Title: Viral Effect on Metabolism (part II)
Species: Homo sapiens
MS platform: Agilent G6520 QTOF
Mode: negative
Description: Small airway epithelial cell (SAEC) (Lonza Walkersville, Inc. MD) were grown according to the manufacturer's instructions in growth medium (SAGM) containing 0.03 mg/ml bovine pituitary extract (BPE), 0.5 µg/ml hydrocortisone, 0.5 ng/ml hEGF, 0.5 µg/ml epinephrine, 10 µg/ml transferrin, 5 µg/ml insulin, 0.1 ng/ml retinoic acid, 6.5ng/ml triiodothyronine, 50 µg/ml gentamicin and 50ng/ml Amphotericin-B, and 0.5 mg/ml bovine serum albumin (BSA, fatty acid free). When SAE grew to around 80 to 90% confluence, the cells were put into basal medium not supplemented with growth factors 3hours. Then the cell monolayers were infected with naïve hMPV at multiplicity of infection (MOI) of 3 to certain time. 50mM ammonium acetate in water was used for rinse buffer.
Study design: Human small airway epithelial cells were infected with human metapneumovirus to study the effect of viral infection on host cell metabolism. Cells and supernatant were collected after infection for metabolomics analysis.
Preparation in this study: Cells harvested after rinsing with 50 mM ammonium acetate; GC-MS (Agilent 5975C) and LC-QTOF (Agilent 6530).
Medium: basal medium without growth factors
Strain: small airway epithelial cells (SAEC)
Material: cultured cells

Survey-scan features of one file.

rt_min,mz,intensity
20.65,473.279,2.6e3
20.65,461.287,1.6e3
20.65,167.023,1.4e3
20.65,448.268,1.4e3
20.65,375.179,1.2e3
20.66,234.924,1.9e3
20.68,198.957,1.3e3
20.68,409.278,1.0e3
20.70,582.369,2.1e3
20.70,209.067,1.5e3
20.70,463.291,1.4e3
20.70,583.342,1.4e3
20.71,624.408,1.0e3
20.75,137.937,1.1e3
20.75,274.881,1.0e3
20.76,435.286,2.8e3
20.78,325.020,1.4e3
20.78,123.034,9.9e2
20.80,477.330,1.1e3
20.81,123.033,1.2e3
20.83,214.914,1.3e3
20.86,423.275,1.7e3
20.86,196.994,1.5e3
20.86,204.913,1.4e3
20.86,271.081,1.1e3
20.88,167.025,1.6e3
20.90,304.169,1.3e3
20.90,359.200,1.1e3
20.90,291.214,1.1e3
20.90,116.998,1.1e3
20.91,176.930,1.6e3
20.91,591.338,1.1e3
20.91,417.272,9.8e2
20.93,463.285,1.4e3
20.95,364.237,1.6e3
20.96,432.264,1.7e3
20.96,418.249,1.2e3
20.96,260.919,1.2e3
20.98,249.025,2.4e3
20.98,487.283,1.3e3
21.00,347.210,1.3e3
21.00,608.381,1.0e3
21.01,198.954,1.6e3
21.01,352.855,1.1e3
21.03,134.973,1.4e3
21.05,192.069,1.4e3
21.05,338.894,1.2e3
21.05,475.295,1.0e3
21.06,276.222,2.2e3
21.06,271.028,1.7e3
21.08,419.272,1.4e3
21.13,559.938,2.2e3
21.13,545.954,1.3e3
21.13,275.106,1.3e3
21.13,581.926,1.3e3
21.13,259.921,1.2e3
21.13,255.020,1.0e3
21.16,565.939,1.5e3
21.16,132.996,1.3e3
21.16,409.279,1.2e3
21.18,463.990,1.5e3
21.18,293.891,1.2e3
21.20,475.299,1.2e3
21.20,463.294,1.1e3
21.20,254.906,1.1e3
21.21,176.929,1.6e3
21.23,297.201,1.2e3
21.25,365.236,1.3e3
21.26,288.911,1.1e3
21.28,249.023,2.6e3
21.28,234.924,2.3e3
21.28,196.994,1.5e3
21.28,448.269,1.4e3
21.28,489.281,1.2e3
21.28,255.025,1.1e3
21.31,335.902,1.6e3
21.31,338.898,1.5e3
21.31,499.271,1.2e3
21.31,205.054,1.2e3
21.35,249.026,2.3e3
21.35,345.012,1.1e3
21.36,214.914,1.9e3
21.36,463.286,1.2e3
21.36,132.998,1.1e3
21.38,356.994,1.2e3
21.43,592.332,1.1e3
21.45,294.890,1.2e3
21.46,198.956,1.5e3
21.46,123.035,1.1e3
21.46,132.995,1.0e3
21.48,176.981,1.2e3
21.51,463.282,1.1e3
21.53,450.314,2.0e3
21.55,167.025,1.4e3
21.58,249.026,2.3e3
21.58,263.038,1.4e3
21.60,249.023,2.5e3
21.61,591.336,1.3e3
21.61,489.276,1.2e3
21.63,253.070,2.0e3
21.65,271.080,1.3e3
21.66,608.381,9.9e2
21.68,168.965,1.1e3
21.68,418.252,1.0e3
21.73,132.996,1.2e3
21.73,583.342,1.2e3
21.75,609.352,1.4e3
21.75,489.284,1.1e3
21.76,288.909,1.4e3
21.76,232.178,1.1e3
21.78,294.889,1.1e3
21.78,380.903,1.1e3
21.78,198.958,1.1e3
21.78,286.048,1.0e3
21.80,409.282,1.1e3
21.80,397.860,9.9e2
21.85,195.034,1.1e3
21.86,337.234,1.0e3
21.88,196.993,1.2e3
21.90,310.901,2.6e3
21.91,132.999,1.0e3
21.91,286.046,9.9e2
21.93,174.059,2.0e3
21.93,260.918,1.3e3
21.93,463.292,1.2e3
21.96,288.913,1.2e3
21.98,241.217,1.0e3
21.98,150.947,9.9e2
22.03,345.015,1.0e3
22.06,365.231,1.4e3
22.08,463.284,1.4e3
22.13,489.286,1.0e3
22.15,414.872,1.3e3
22.16,489.274,1.2e3
22.20,134.972,1.9e3
22.20,318.149,1.1e3
22.21,475.300,1.1e3
22.21,196.902,1.1e3
22.25,286.912,3.0e3
22.25,461.288,1.5e3
22.25,463.289,1.2e3
22.25,116.998,1.1e3
22.25,605.997,1.0e3
22.26,254.904,1.3e3
22.26,204.913,1.2e3
22.26,254.956,1.1e3
22.28,477.324,9.9e2
22.30,288.909,1.6e3
22.33,461.290,1.2e3
22.38,168.967,1.1e3
22.38,463.282,9.8e2
22.41,418.250,1.0e3
22.41,592.330,9.9e2
22.43,583.339,1.1e3
22.46,176.979,1.2e3
22.50,249.023,2.4e3
22.51,423.274,1.5e3
22.53,345.012,1.2e3
22.55,232.177,9.9e2
22.56,461.284,1.4e3
22.56,463.297,1.2e3
22.56,391.248,1.2e3
22.58,312.987,1.7e3
22.58,254.907,1.2e3
22.60,304.170,1.1e3
22.61,196.994,1.6e3
22.61,534.808,9.9e2
22.65,132.994,1.1e3
22.65,337.232,1.1e3
22.66,274.880,1.9e3
22.66,463.290,1.2e3
22.66,286.049,1.1e3
22.66,364.887,9.9e2
22.68,249.025,2.4e3
22.76,176.979,1.2e3
22.76,260.922,1.0e3
22.78,255.024,1.3e3
22.78,196.994,1.3e3
22.80,461.290,1.3e3
22.80,307.012,1.2e3
22.81,241.217,1.3e3
22.83,318.887,1.4e3
22.83,254.903,1.4e3
22.85,312.987,1.6e3
22.85,198.955,1.6e3
22.85,409.279,9.9e2
22.90,263.038,1.6e3
22.90,191.020,1.1e3
22.91,157.125,1.7e3
22.91,609.352,1.2e3
22.93,380.903,1.5e3
22.95,439.877,1.2e3
22.96,132.936,2.8e3
22.96,253.215,1.5e3
22.98,114.926,1.4e3
23.03,1062.018,1.0e3
23.03,312.903,1.0e3
23.08,212.923,9.8e2
23.10,196.904,1.4e3
23.10,286.050,1.1e3
23.15,463.283,1.0e3
23.16,195.034,1.4e3
23.18,380.902,1.5e3
23.18,202.054,1.1e3
23.21,435.284,1.7e3
23.23,253.070,2.2e3
23.26,198.955,1.7e3
23.26,167.025,1.1e3
23.26,276.931,1.0e3
23.28,297.028,1.2e3
23.28,197.034,1.2e3
23.31,354.855,1.1e3
23.35,609.351,1.2e3
23.35,578.814,1.0e3
23.40,450.310,1.1e3
23.41,358.879,1.9e3
23.41,318.886,1.4e3
23.45,294.890,2.0e3
23.45,463.283,1.2e3
23.45,197.031,1.0e3
23.46,599.377,1.1e3
23.48,318.889,1.1e3
23.50,214.913,2.2e3
23.50,255.022,1.4e3
23.51,249.023,2.7e3
23.51,476.839,1.1e3
23.53,435.282,1.6e3
23.53,195.941,1.0e3
23.53,389.018,1.0e3
23.55,339.030,1.2e3
23.58,257.925,2.6e3
23.58,583.337,9.9e2
23.61,121.130,1.4e3
23.61,439.874,1.4e3
23.63,263.038,1.6e3
23.63,191.020,1.1e3
23.65,263.041,1.2e3
23.66,176.931,2.3e3
23.66,391.248,1.0e3
23.70,155.061,1.3e3
23.70,176.979,1.3e3
23.71,440.871,2.7e3
23.71,380.901,1.4e3
23.75,275.105,1.3e3
23.76,318.887,1.6e3
23.76,578.814,1.4e3
23.76,448.986,1.0e3
23.76,215.037,1.0e3
23.76,374.853,9.9e2
23.78,354.856,1.1e3
23.80,312.898,1.0e3
23.83,330.996,1.7e3
23.83,423.274,1.3e3
23.86,288.910,2.1e3
23.86,255.024,1.5e3
23.86,198.956,1.5e3
23.86,168.964,1.5e3
23.86,276.223,1.3e3
23.90,254.905,1.8e3
23.90,275.104,1.1e3
23.90,297.029,1.1e3
23.90,291.100,1.1e3
23.90,337.234,1.0e3
23.91,463.281,1.3e3
23.91,476.835,1.1e3
23.91,275.107,1.1e3
23.93,475.840,1.8e3
23.93,518.848,1.8e3
23.95,234.048,9.9e2
23.96,345.016,1.4e3
23.96,271.077,1.3e3
23.96,197.036,1.1e3
23.96,168.966,1.1e3
23.96,270.933,1.0e3
23.98,121.130,1.4e3
24.01,441.870,1.1e3
24.05,259.921,2.2e3
24.05,435.284,1.6e3
24.06,254.956,1.2e3
24.08,391.249,1.0e3
24.08,196.932,9.9e2
24.10,380.902,1.5e3
24.15,414.872,2.4e3
24.15,442.869,1.0e3
24.16,473.277,1.4e3
24.16,271.079,1.3e3
24.18,196.993,1.6e3
24.21,339.028,9.8e2
24.23,450.314,1.0e3
24.23,261.058,1.0e3
24.28,176.977,1.2e3
24.30,307.011,1.0e3
24.31,294.887,2.0e3
24.33,204.914,1.0e3
24.35,271.082,1.3e3
24.38,288.915,1.7e3
24.40,297.029,1.1e3
24.40,448.262,1.0e3
24.40,608.381,1.0e3
24.43,253.068,2.1e3
24.45,456.831,2.1e3
24.45,286.047,1.5e3
24.45,314.883,1.1e3
24.45,286.098,1.0e3
24.46,364.888,1.2e3
24.46,178.982,1.0e3
24.48,294.890,2.0e3
24.48,434.970,1.8e3
24.48,167.023,1.0e3
24.50,249.023,2.1e3
24.50,450.314,1.2e3
24.50,116.998,1.1e3
24.50,463.284,1.0e3
24.50,195.939,9.8e2
24.51,459.308,1.5e3
24.51,476.840,1.4e3
24.51,439.874,1.3e3
24.51,475.299,1.2e3
24.53,398.862,2.1e3
24.53,311.901,1.2e3
24.53,291.099,1.0e3
24.55,176.930,2.4e3
24.56,397.864,2.6e3
24.56,263.039,1.5e3
24.58,534.807,2.2e3
24.60,345.013,1.6e3
24.60,255.021,1.2e3
24.61,263.036,1.4e3
24.63,339.026,1.1e3
24.66,168.964,1.5e3
24.66,275.106,1.3e3
24.66,609.351,1.3e3
24.66,176.980,1.1e3
24.68,98.952,1.7e3
24.68,307.012,9.8e2
24.70,260.921,1.5e3
24.71,196.993,1.5e3
24.71,494.938,1.0e3
24.73,263.039,1.6e3
24.73,461.287,1.2e3
24.73,202.053,1.1e3
24.75,94.981,1.3e3
24.75,609.355,1.1e3
24.75,276.929,1.0e3
24.76,192.903,2.6e3
24.76,430.830,1.0e3
24.76,448.985,1.0e3
24.78,337.234,9.9e2
24.80,345.015,1.2e3
24.81,198.955,1.4e3
24.81,417.270,1.2e3
24.85,339.032,9.8e2
24.86,390.964,1.2e3
24.86,286.050,1.2e3
24.86,314.879,1.1e3
24.88,271.081,1.1e3
24.88,255.025,1.1e3
24.88,423.278,9.8e2
24.91,297.026,1.3e3
24.91,432.268,1.1e3
24.93,358.879,1.9e3
24.93,354.854,1.0e3
24.93,191.020,9.9e2
24.95,356.994,2.5e3
24.95,270.934,1.2e3
24.96,281.248,1.0e3
25.00,395.867,2.3e3
25.00,195.033,1.4e3
25.00,450.313,1.2e3
25.01,294.888,2.0e3
25.01,196.908,1.6e3
25.03,270.881,2.0e3
25.03,412.824,1.6e3
25.06,176.977,1.1e3
25.06,167.024,1.0e3
25.08,254.906,1.7e3
25.08,459.307,1.4e3
25.08,364.236,1.0e3
25.10,254.958,9.9e2
25.13,254.022,1.1e3
25.13,371.868,1.0e3
25.15,306.076,2.1e3
25.15,263.041,1.4e3
25.15,225.075,1.1e3
25.18,249.025,2.6e3
25.20,288.911,2.3e3
25.20,494.940,1.0e3
25.21,215.035,1.2e3
25.23,352.857,2.8e3
25.26,380.904,1.4e3
25.28,168.964,1.6e3
25.28,304.170,1.1e3
25.30,430.834,1.1e3
25.31,196.908,1.6e3
25.36,461.283,1.0e3
25.41,263.038,1.5e3
25.46,248.972,2.0e3
25.46,176.980,1.1e3
25.48,176.930,2.5e3
25.48,260.919,1.7e3
